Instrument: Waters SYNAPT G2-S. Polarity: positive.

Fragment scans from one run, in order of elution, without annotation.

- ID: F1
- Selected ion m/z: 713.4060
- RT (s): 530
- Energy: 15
Product m/z,rel_int [%]
267.1037,13
335.1812,21
464.7748,16
532.3954,34
595.2473,13
607.7280,97
612.3595,14
624.4716,14
639.3763,24
646.3267,19
679.8789,16
683.4148,16
696.9111,14
713.4053,100
END

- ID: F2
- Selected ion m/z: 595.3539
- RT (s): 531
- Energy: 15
Product m/z,rel_int [%]
243.1209,1
302.2153,1
369.3524,1
394.8520,1
398.2188,1
434.1446,1
480.5273,2
485.2582,2
491.0706,1
539.9440,1
545.0928,1
553.7123,1
590.3796,1
595.3549,100
END

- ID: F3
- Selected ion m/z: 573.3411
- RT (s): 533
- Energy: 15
Product m/z,rel_int [%]
174.8753,3
184.8910,2
207.0990,1
215.0910,2
290.1498,2
348.9120,1
358.4247,1
361.2100,2
437.2395,2
441.7405,2
516.2688,1
536.2319,1
539.6616,1
573.3422,100
END

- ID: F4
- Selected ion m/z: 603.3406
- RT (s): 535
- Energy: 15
Product m/z,rel_int [%]
107.0905,24
295.0368,29
335.1204,14
342.8466,14
378.7348,13
401.7625,22
441.9632,14
490.2795,14
492.2789,12
507.7953,24
528.2087,16
570.3623,18
576.3476,19
603.3464,100
END

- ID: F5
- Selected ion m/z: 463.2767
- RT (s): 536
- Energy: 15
Product m/z,rel_int [%]
166.8741,2
194.1431,2
201.9054,2
203.8848,2
265.9772,3
318.9290,2
336.0778,2
343.2959,2
380.6605,2
425.2553,2
438.5309,15
443.2439,2
461.3326,2
463.2768,100
END

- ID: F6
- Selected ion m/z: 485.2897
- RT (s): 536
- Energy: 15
Product m/z,rel_int [%]
133.1017,4
135.8638,6
198.9918,4
236.2317,4
240.9558,6
255.0698,5
346.1609,4
347.0191,4
358.1960,4
386.9521,7
426.4432,5
443.8763,7
467.7067,8
485.2876,100
END

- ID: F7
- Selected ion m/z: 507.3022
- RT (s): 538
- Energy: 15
Product m/z,rel_int [%]
104.0718,39
120.1353,14
150.0835,13
164.9300,14
226.9527,14
238.8840,22
274.3381,16
279.1855,24
296.9143,16
382.3410,13
406.7730,16
407.3850,17
425.8323,14
507.2996,100
END

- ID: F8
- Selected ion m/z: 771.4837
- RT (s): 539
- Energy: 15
Product m/z,rel_int [%]
113.8926,1
229.9453,1
274.2596,1
294.1119,1
343.8076,1
419.2205,1
564.2497,1
568.4023,1
685.3689,1
685.8402,1
762.7510,1
763.3014,1
768.6061,1
771.4838,100
END

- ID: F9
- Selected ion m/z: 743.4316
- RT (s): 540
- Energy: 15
Product m/z,rel_int [%]
194.9594,2
203.0434,1
256.3058,3
327.1391,1
346.7887,1
469.1400,1
469.4630,1
566.9187,1
583.1364,1
641.6186,1
663.6495,1
683.4382,1
709.9425,1
743.4318,100
END

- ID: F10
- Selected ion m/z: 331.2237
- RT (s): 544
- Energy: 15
Product m/z,rel_int [%]
122.0713,35
154.9342,46
182.8522,36
189.1208,42
222.7706,43
249.2066,37
272.2669,36
279.1556,42
310.8350,53
313.7862,37
314.7737,38
320.8092,38
324.9763,60
331.2225,100
END

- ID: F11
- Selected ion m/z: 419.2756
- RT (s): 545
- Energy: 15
Product m/z,rel_int [%]
149.0889,3
202.8837,3
228.2086,2
292.1295,2
293.1364,7
293.1421,2
312.1315,2
323.0091,2
332.4013,2
333.1634,4
333.2864,3
347.1816,2
389.2541,2
419.2748,100
END

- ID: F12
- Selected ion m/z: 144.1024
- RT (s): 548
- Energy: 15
Product m/z,rel_int [%]
100.0103,8
103.0814,8
105.8929,14
107.1447,9
114.1197,9
114.1440,13
115.0494,15
115.8385,13
115.8971,8
122.1403,9
123.8642,10
129.1197,10
130.0651,8
144.1036,100
END

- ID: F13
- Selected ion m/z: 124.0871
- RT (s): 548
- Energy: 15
Product m/z,rel_int [%]
100.8192,89
101.5807,100
END

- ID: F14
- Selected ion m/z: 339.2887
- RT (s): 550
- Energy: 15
Product m/z,rel_int [%]
144.1064,61
154.9713,64
169.9744,50
173.0760,42
196.0988,53
264.7959,75
267.1234,78
275.0258,58
301.0725,27
301.0794,88
304.8860,100
END

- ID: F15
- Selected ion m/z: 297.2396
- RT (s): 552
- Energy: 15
Product m/z,rel_int [%]
122.0866,44
144.1530,46
148.1245,62
158.0338,63
160.9136,56
184.2354,43
202.1233,70
229.0380,60
254.1029,58
255.1630,56
257.1117,44
273.7658,51
279.9398,43
297.2397,100
END

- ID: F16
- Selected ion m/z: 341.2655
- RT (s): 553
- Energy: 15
Product m/z,rel_int [%]
124.1128,4
164.9291,3
171.8774,4
182.0260,3
197.1103,10
200.8579,6
200.8655,4
240.2323,9
285.1342,5
290.3006,5
301.1472,5
320.1286,4
327.1149,4
341.2654,100
END

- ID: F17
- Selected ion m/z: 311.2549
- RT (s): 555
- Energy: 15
Product m/z,rel_int [%]
107.0838,19
136.1583,22
140.1098,19
196.8716,15
196.9891,16
200.8627,15
212.1047,100
215.7999,15
256.1327,36
293.1316,36
295.9716,39
297.1051,52
303.7710,27
311.2564,59
END

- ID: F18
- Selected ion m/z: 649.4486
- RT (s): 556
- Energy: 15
Product m/z,rel_int [%]
224.1253,7
225.1416,5
241.1795,5
296.1438,5
385.0991,8
415.6656,6
425.7884,6
426.7120,5
447.9692,7
463.8997,6
544.6691,8
597.8568,5
620.5494,8
649.4456,100
END

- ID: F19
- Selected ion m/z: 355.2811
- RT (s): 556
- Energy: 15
Product m/z,rel_int [%]
137.0585,33
151.0826,8
166.8676,8
167.8143,8
181.0720,14
185.1139,13
186.0787,26
186.9109,13
188.0805,11
310.0710,12
355.2848,100
END

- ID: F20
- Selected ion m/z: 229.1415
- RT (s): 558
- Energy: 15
Product m/z,rel_int [%]
105.0466,82
132.0692,48
133.0743,44
144.0814,36
148.0838,100
152.0401,56
158.0967,72
172.0866,54
181.8590,51
188.1175,38
191.1180,72
205.1344,44
212.1105,59
229.1379,64
END

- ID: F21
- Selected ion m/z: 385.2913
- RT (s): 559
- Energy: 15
Product m/z,rel_int [%]
119.0667,1
142.8445,1
169.0825,1
174.1217,1
179.0859,1
184.8887,1
230.7912,1
234.9282,1
244.1076,1
270.7776,1
293.1864,1
338.1310,1
362.9701,1
385.2912,100
END

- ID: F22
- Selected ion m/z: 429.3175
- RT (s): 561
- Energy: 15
Product m/z,rel_int [%]
158.9640,63
169.9884,17
204.0622,15
217.0504,15
283.2663,15
305.8512,15
309.2781,45
311.2939,93
311.8035,21
311.9719,17
312.2938,39
319.7025,20
371.1619,36
429.3216,100
END

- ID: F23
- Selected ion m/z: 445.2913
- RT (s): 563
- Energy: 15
Product m/z,rel_int [%]
172.9218,36
212.1050,47
233.7356,41
243.0690,49
246.0104,66
270.1402,69
284.0742,43
318.1880,38
329.2014,53
349.1064,39
365.7769,38
391.2782,45
430.8610,43
445.2859,100
END

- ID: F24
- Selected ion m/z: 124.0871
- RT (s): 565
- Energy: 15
Product m/z,rel_int [%]
124.0741,100
END

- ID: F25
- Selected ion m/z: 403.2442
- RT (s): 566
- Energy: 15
Product m/z,rel_int [%]
146.0957,17
158.9653,20
184.8851,29
201.0481,33
209.0261,28
258.2232,16
278.1739,27
285.2695,19
351.1467,24
356.8944,36
388.3398,24
388.8049,16
389.3568,18
403.2441,100
END

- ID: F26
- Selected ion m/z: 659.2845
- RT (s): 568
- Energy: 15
Product m/z,rel_int [%]
122.0591,30
134.0205,29
168.1548,29
175.0986,29
234.0154,30
243.9297,33
251.1214,31
281.1928,29
482.9180,32
490.8354,37
500.4193,26
531.9080,57
579.6838,27
659.2778,100
END

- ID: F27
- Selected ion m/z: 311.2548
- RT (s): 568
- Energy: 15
Product m/z,rel_int [%]
111.0458,3
126.9015,5
133.1053,6
135.0801,4
145.0997,4
149.0233,3
161.0547,4
162.1027,4
184.8945,3
193.1947,4
200.0943,3
273.1677,7
308.1941,3
311.2542,100
END

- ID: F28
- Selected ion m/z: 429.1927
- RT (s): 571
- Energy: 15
Product m/z,rel_int [%]
107.0500,18
154.1570,17
158.9639,39
261.1516,18
309.2755,28
311.2914,100
312.2906,43
352.0816,21
360.1072,21
367.1328,31
412.3903,19
413.3350,17
415.3145,18
420.4926,26
END

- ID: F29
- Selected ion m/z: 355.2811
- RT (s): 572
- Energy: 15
Product m/z,rel_int [%]
168.9844,3
180.8923,3
184.8894,4
203.8246,4
215.1358,3
227.8129,3
233.9262,4
236.2283,4
260.2235,5
311.2584,3
340.1448,4
352.1336,3
352.8325,3
355.2812,100
END

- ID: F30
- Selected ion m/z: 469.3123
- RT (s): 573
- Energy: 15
Product m/z,rel_int [%]
180.1538,20
184.8865,20
184.8901,11
194.1910,9
197.8936,12
216.1193,10
222.1189,9
236.9215,14
266.3348,12
294.0342,9
296.3057,10
302.0826,9
368.7938,11
469.3138,100
END

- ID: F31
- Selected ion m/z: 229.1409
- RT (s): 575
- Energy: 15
Product m/z,rel_int [%]
124.0888,100
135.0904,52
143.0322,43
148.0871,90
175.1294,43
188.1176,65
212.0821,52
214.1356,43
214.1544,40
229.1415,79
END

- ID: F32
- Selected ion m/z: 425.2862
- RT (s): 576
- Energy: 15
Product m/z,rel_int [%]
133.0855,8
136.0472,10
140.0739,10
172.1867,8
184.8889,22
185.7947,7
215.1063,9
219.9409,10
256.1906,12
286.1947,10
398.3443,8
402.7386,10
415.3475,12
425.2864,100
END

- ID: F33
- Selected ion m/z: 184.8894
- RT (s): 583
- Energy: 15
Product m/z,rel_int [%]
105.0467,68
107.0613,95
130.0643,39
142.1611,100
145.0719,68
147.0679,61
147.0944,95
155.0585,58
END

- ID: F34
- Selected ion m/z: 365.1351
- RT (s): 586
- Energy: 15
Product m/z,rel_int [%]
145.0088,36
158.0990,38
184.8888,36
193.0439,38
213.1350,36
223.1534,95
231.8563,100
255.3006,40
269.1116,38
283.1892,48
320.1601,52
END

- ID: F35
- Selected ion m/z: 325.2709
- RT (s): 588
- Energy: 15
Product m/z,rel_int [%]
106.0151,32
141.8554,25
167.9179,21
231.2032,37
236.1956,21
250.2329,23
261.8208,20
264.2419,33
275.2690,34
281.9570,21
288.3283,20
311.0450,20
317.1639,25
325.2699,100
END

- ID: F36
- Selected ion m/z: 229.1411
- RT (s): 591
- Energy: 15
Product m/z,rel_int [%]
106.0654,70
129.0457,63
144.0812,57
148.0873,83
154.0642,93
159.0781,67
172.0839,83
173.1061,100
174.1275,70
186.1132,60
187.0524,77
190.1164,87
196.0824,53
199.1024,53
END

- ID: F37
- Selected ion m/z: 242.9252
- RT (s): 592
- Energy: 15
Product m/z,rel_int [%]
105.9709,72
113.9301,70
122.9229,56
131.0653,100
131.1288,78
142.8430,54
161.8307,54
162.1241,82
171.1163,78
182.0975,70
184.2065,78
192.1680,56
192.2016,58
203.2239,68
END

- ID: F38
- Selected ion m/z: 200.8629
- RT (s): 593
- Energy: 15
Product m/z,rel_int [%]
117.0614,19
125.8374,28
131.0707,46
134.0742,56
144.0822,31
146.0967,29
162.0986,24
162.1067,100
182.1403,26
185.1191,92
188.1057,21
END

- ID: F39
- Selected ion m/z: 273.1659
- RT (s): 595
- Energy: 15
Product m/z,rel_int [%]
115.0963,18
137.1098,30
154.0779,22
173.0701,17
173.1249,29
196.1125,25
200.1104,20
214.1033,21
215.1230,28
232.0115,26
234.0233,21
235.9744,31
256.1128,25
273.1677,100
END

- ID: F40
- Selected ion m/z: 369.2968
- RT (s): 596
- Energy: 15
Product m/z,rel_int [%]
225.1714,3
232.2047,4
235.8803,3
257.9144,3
267.2579,3
277.2117,4
283.2596,4
329.2583,5
335.2023,3
343.0398,3
344.8851,4
348.1520,4
358.3716,3
369.2965,100
END

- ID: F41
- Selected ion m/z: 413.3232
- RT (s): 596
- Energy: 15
Product m/z,rel_int [%]
147.1162,5
216.9053,7
217.8338,7
220.7433,7
227.0478,8
278.0201,7
297.2427,9
302.2243,7
307.2615,5
311.3024,5
332.1842,7
379.2975,6
395.3259,5
413.3243,100
END

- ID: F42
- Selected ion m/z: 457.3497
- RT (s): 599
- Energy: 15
Product m/z,rel_int [%]
116.9921,32
184.8889,24
189.0104,26
234.9802,21
252.8700,58
288.1642,24
331.1237,34
351.1186,27
354.8938,34
368.8735,37
414.1907,26
439.3478,25
457.3440,87
457.3545,100
END

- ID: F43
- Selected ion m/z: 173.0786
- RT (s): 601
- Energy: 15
Product m/z,rel_int [%]
133.0742,82
144.0776,49
146.0969,71
147.0643,100
158.0582,74
158.1006,44
END

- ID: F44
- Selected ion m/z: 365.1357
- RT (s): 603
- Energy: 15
Product m/z,rel_int [%]
179.8558,40
218.1243,40
250.9139,43
277.1651,100
280.1801,66
299.0887,30
321.9556,30
350.0422,66
351.9802,34
357.1025,30
END

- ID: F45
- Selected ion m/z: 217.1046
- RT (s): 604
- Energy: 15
Product m/z,rel_int [%]
126.0123,96
128.0476,56
147.1055,62
153.1497,49
155.0108,51
159.0909,60
166.8151,87
168.0708,100
170.8823,47
172.0803,49
177.9329,91
178.1852,60
178.9603,58
201.8715,84
END

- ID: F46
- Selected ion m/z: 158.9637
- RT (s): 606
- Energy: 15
Product m/z,rel_int [%]
106.8690,61
112.0788,46
115.0543,43
122.0728,38
123.1022,66
134.0939,77
142.9853,38
143.0737,38
145.0887,56
146.0979,100
156.0845,38
END

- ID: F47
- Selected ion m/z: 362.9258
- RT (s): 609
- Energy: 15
Product m/z,rel_int [%]
153.0457,63
175.1103,50
220.8860,70
230.2134,80
231.1368,60
262.9467,73
268.2120,83
287.9995,87
318.7621,100
339.3122,50
343.8184,100
348.1763,50
END

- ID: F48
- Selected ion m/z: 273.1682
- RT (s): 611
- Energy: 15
Product m/z,rel_int [%]
107.0634,12
131.0776,14
132.0996,13
150.9872,26
159.0309,13
163.1149,18
170.0926,15
172.1119,12
201.1104,16
212.1435,17
231.1502,12
231.2232,13
273.1652,29
273.1721,100
END

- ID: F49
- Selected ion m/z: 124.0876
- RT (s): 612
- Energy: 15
Product m/z,rel_int [%]
101.0051,32
108.1061,41
109.0764,50
122.0937,55
124.0885,100
END

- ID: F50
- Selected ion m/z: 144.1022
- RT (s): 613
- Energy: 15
Product m/z,rel_int [%]
102.0559,18
144.1019,100
END

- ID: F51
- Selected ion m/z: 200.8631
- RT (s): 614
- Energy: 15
Product m/z,rel_int [%]
106.0666,36
110.0854,37
129.0454,76
130.0664,62
144.0565,50
144.0829,62
145.0737,93
147.0875,86
148.0874,64
160.0872,100
163.0883,38
175.0312,40
175.0969,48
188.1087,45
END

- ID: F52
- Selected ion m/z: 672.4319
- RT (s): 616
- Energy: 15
Product m/z,rel_int [%]
115.0042,9
145.8697,9
181.0746,12
182.1231,8
275.1207,14
315.7759,9
475.8530,10
497.3228,10
506.5153,8
512.7064,8
582.7246,8
584.6626,8
618.8617,9
672.4338,100
END

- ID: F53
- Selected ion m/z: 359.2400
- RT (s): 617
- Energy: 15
Product m/z,rel_int [%]
107.9676,3
153.1124,9
161.0904,4
226.1500,5
242.2505,3
272.1878,4
278.2281,4
313.2024,4
318.7910,5
319.1453,3
320.1830,3
359.2386,100
END

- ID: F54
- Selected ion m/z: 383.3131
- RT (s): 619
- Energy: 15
Product m/z,rel_int [%]
107.0868,34
130.0728,58
182.0553,48
184.8883,74
241.1598,36
252.0716,64
254.1474,56
255.0576,98
283.1619,32
333.2107,100
361.9886,46
383.3106,34
END

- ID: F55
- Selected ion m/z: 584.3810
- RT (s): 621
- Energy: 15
Product m/z,rel_int [%]
161.0170,21
184.8851,20
185.8852,21
301.2731,51
333.3292,26
360.0027,21
395.0864,32
464.9611,20
486.8192,29
499.4718,21
523.3136,22
548.3791,42
554.4444,25
584.3828,100
END

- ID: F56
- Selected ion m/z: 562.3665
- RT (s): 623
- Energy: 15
Product m/z,rel_int [%]
106.9527,41
184.8882,77
190.9067,92
232.9012,54
233.2849,51
265.1770,46
290.0454,46
300.8831,100
315.1977,82
346.8404,59
371.1270,51
381.9315,62
463.8259,62
506.2696,51
END

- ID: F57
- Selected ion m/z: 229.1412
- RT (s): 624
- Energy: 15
Product m/z,rel_int [%]
104.0423,61
105.9708,63
130.0628,61
144.9598,57
145.1004,69
149.0807,100
172.1119,53
175.1161,59
186.8639,78
189.9213,69
198.0386,59
208.2044,67
210.8771,88
229.1375,75
END

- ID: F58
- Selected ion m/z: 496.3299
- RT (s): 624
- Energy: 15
Product m/z,rel_int [%]
121.0149,13
249.7973,13
257.7231,9
279.9577,9
313.9513,9
316.3704,24
353.2640,17
356.9290,10
361.2254,9
455.3316,15
479.4013,14
481.8171,9
486.3662,13
496.3288,100
END

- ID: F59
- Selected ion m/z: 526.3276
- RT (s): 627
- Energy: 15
Product m/z,rel_int [%]
184.8893,31
188.9187,37
195.9950,33
200.8666,31
239.0078,69
267.0978,100
271.1523,31
273.1041,41
316.7605,31
328.8378,41
338.8356,43
347.0432,53
357.1687,71
455.9739,39
END

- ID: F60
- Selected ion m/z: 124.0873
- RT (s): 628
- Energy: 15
Product m/z,rel_int [%]
102.3870,64
103.0826,33
104.4942,37
105.5836,67
108.6818,38
112.2837,40
114.3426,98
114.5075,36
116.2568,47
117.2921,98
118.2749,78
118.5757,42
120.3915,42
124.0864,100
END

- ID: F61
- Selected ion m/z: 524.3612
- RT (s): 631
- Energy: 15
Product m/z,rel_int [%]
105.0706,4
120.1204,5
128.9535,3
184.8911,7
263.0484,4
286.8976,3
357.1417,3
388.9147,3
411.5040,7
438.8612,5
442.8011,3
448.0460,5
505.6694,4
524.3574,100
END

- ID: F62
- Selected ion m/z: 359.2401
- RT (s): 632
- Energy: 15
Product m/z,rel_int [%]
150.1061,6
156.9886,4
171.1180,5
206.1217,7
215.7671,4
223.9857,5
264.2266,4
300.3497,3
311.3255,4
315.1324,4
336.0855,8
338.1077,5
341.6667,5
359.2407,100
END

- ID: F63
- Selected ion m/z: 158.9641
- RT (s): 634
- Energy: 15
Product m/z,rel_int [%]
106.0504,45
116.0456,61
117.0698,31
119.0597,100
130.0659,71
135.0917,31
136.0862,47
143.0758,76
144.0587,41
144.0798,84
145.0788,61
END

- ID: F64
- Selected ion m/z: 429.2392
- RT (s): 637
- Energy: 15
Product m/z,rel_int [%]
156.1381,54
275.8546,83
289.9784,43
311.2998,100
319.3158,85
338.9975,43
358.8226,43
359.0305,46
360.0772,43
385.1466,54
399.3770,52
402.1719,63
414.0552,50
425.2781,41
END

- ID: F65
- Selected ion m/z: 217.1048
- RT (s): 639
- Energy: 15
Product m/z,rel_int [%]
105.0450,35
108.0789,52
116.0582,33
118.0531,48
119.0620,39
128.0606,33
132.0779,37
146.0953,93
148.0964,100
174.1010,46
176.1447,59
177.1416,33
182.0960,33
205.0909,48
END

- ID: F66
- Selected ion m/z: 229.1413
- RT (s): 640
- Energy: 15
Product m/z,rel_int [%]
130.9181,65
148.0872,77
156.0766,58
158.9609,67
160.8225,58
171.1434,60
172.8129,46
173.1852,100
183.0858,89
183.0946,49
192.1582,58
197.9275,72
214.1147,77
219.1616,96
END

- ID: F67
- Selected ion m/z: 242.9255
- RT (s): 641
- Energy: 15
Product m/z,rel_int [%]
105.0439,51
117.0397,49
121.0741,59
124.0881,96
129.0700,38
130.0378,43
143.0082,57
143.0709,37
169.1576,80
197.0847,39
198.1243,41
199.1249,53
201.1416,100
236.1853,75
END

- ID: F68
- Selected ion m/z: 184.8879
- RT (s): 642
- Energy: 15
Product m/z,rel_int [%]
134.0964,62
145.0735,100
146.0716,55
170.0952,90
END

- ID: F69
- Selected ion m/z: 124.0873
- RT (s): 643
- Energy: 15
Product m/z,rel_int [%]
100.9040,30
101.0952,39
106.0658,23
109.0447,23
120.9943,28
124.0888,100
END

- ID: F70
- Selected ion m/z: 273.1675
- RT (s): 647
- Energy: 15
Product m/z,rel_int [%]
100.1145,32
105.9742,41
119.0855,35
135.0927,42
151.0549,46
162.1045,53
240.0918,71
258.1489,39
273.1685,100
END

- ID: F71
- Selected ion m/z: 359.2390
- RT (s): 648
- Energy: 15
Product m/z,rel_int [%]
189.2092,13
218.1107,14
225.7928,12
244.8305,11
254.0353,14
258.7533,17
272.8949,16
296.8442,15
325.7541,16
335.7978,15
335.8228,14
356.3079,19
357.2054,13
359.2398,100
END

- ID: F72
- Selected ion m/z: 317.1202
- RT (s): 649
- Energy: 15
Product m/z,rel_int [%]
134.0159,14
173.0974,18
180.9952,17
188.1093,21
228.2253,24
267.7955,18
277.0820,16
288.8798,17
307.1024,14
317.1215,100
END

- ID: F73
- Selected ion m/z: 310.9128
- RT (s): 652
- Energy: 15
Product m/z,rel_int [%]
113.1486,69
123.1180,44
135.0907,51
144.0200,42
147.1049,58
175.0352,44
184.8925,58
195.0681,38
200.8593,73
210.1292,44
220.1071,96
224.2706,49
227.8903,100
269.2749,47
END

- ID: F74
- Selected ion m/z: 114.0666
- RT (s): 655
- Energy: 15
Product m/z,rel_int [%]
113.1042,100
END

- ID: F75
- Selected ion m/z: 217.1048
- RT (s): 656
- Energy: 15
Product m/z,rel_int [%]
101.8702,49
106.0806,55
118.8504,48
148.9731,34
152.0612,41
152.1459,66
159.0905,34
160.0618,35
172.0910,58
176.8993,37
180.8876,66
204.0860,100
210.1616,54
217.1055,63
END

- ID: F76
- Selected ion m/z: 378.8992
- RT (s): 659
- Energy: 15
Product m/z,rel_int [%]
141.1490,38
142.9451,36
186.9582,54
226.9086,25
236.1546,52
242.0950,100
244.1199,23
255.1402,33
261.1141,25
271.7929,26
357.2647,34
END

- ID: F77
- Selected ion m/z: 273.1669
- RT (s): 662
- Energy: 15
Product m/z,rel_int [%]
132.1021,28
174.0620,24
177.1021,24
178.0823,38
180.0849,38
181.0865,91
197.0844,23
202.1340,39
202.1588,24
231.1291,37
237.0637,62
259.1541,26
273.1634,100
273.1685,31
END

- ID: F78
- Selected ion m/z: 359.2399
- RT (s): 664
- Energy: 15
Product m/z,rel_int [%]
101.9010,15
137.9029,13
182.9180,24
215.0268,19
230.7588,14
243.1034,17
249.8349,20
254.3042,14
259.7681,19
296.0915,22
317.1639,13
322.1930,14
347.6519,21
359.2377,100
END

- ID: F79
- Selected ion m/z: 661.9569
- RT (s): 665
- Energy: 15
Product m/z,rel_int [%]
144.9285,57
177.1117,86
259.1435,52
311.0806,54
337.6901,50
346.1329,100
434.3380,52
503.6076,52
513.0089,80
518.3732,70
529.4083,55
576.3684,77
601.5340,52
629.3929,59
END

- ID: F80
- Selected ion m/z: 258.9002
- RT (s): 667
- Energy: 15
Product m/z,rel_int [%]
123.0788,51
134.0687,41
143.0709,93
144.0802,100
155.0699,37
158.1006,37
169.0767,34
173.0715,56
183.0895,83
189.0901,44
202.1312,68
213.0953,39
224.1168,54
END

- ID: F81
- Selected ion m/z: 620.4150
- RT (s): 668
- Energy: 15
Product m/z,rel_int [%]
132.9121,78
216.1388,75
258.7773,72
272.8153,68
309.3071,93
326.7615,100
326.9151,68
377.8213,87
502.4104,72
507.4724,73
515.0158,98
550.0233,73
585.7404,68
586.2116,88
END

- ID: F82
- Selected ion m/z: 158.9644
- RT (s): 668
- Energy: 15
Product m/z,rel_int [%]
106.0534,61
109.0767,33
117.0458,50
120.0562,57
120.0681,34
121.0725,39
131.0045,33
142.0647,100
143.0725,87
144.0786,41
157.0849,33
END

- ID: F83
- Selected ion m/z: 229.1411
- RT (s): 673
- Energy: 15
Product m/z,rel_int [%]
116.0527,76
117.0699,28
120.1077,26
121.0761,37
149.0855,35
156.0548,29
157.0746,76
159.0922,62
163.0859,44
173.1060,49
186.1319,28
190.1345,32
212.2342,29
229.1385,100
END

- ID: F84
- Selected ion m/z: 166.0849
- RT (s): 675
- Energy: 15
Product m/z,rel_int [%]
107.0607,21
110.0968,47
122.0852,44
152.0620,100
END

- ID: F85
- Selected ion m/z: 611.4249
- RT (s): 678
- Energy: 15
Product m/z,rel_int [%]
154.9664,12
194.9577,7
219.0029,8
221.0876,8
266.9985,7
268.9958,12
283.1452,12
310.8373,9
355.0681,22
357.0653,16
413.1576,8
507.2612,7
546.7421,8
611.4225,100
END

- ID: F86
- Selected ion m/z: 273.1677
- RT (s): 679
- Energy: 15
Product m/z,rel_int [%]
126.1407,66
131.0616,64
138.8318,54
153.1525,52
160.9982,48
167.0608,57
172.1127,100
196.9783,56
222.9292,51
228.0503,56
259.1539,52
264.0320,66
267.7419,56
273.1678,79
END

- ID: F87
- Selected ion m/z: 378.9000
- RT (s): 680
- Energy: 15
Product m/z,rel_int [%]
106.9524,49
193.9784,37
202.9262,61
239.8973,31
267.2174,31
268.8141,67
281.0162,35
309.7419,53
334.4128,49
367.7200,31
368.1101,100
372.1788,71
END

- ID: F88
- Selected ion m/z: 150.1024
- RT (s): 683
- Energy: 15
Product m/z,rel_int [%]
108.0788,67
122.0969,51
150.0990,83
150.1044,100
END

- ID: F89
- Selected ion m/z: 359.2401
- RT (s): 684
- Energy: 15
Product m/z,rel_int [%]
111.9584,16
167.0861,13
180.8898,11
255.8929,15
268.8658,28
282.1270,11
289.0038,11
293.9216,13
299.0729,16
318.3564,11
350.3450,11
352.0398,13
353.9107,21
359.2420,100
END

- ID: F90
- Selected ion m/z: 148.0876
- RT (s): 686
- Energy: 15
Product m/z,rel_int [%]
105.9531,93
108.0832,46
109.0660,39
133.0759,61
136.0866,34
137.0848,59
145.0746,54
148.0845,100
END

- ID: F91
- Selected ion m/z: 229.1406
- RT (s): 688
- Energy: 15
Product m/z,rel_int [%]
120.0801,67
124.0849,26
132.0811,64
144.0799,31
147.1042,36
148.0893,36
150.0860,67
157.8165,30
158.0942,39
171.0931,29
173.1093,41
174.1282,31
216.0534,48
229.1389,100
END
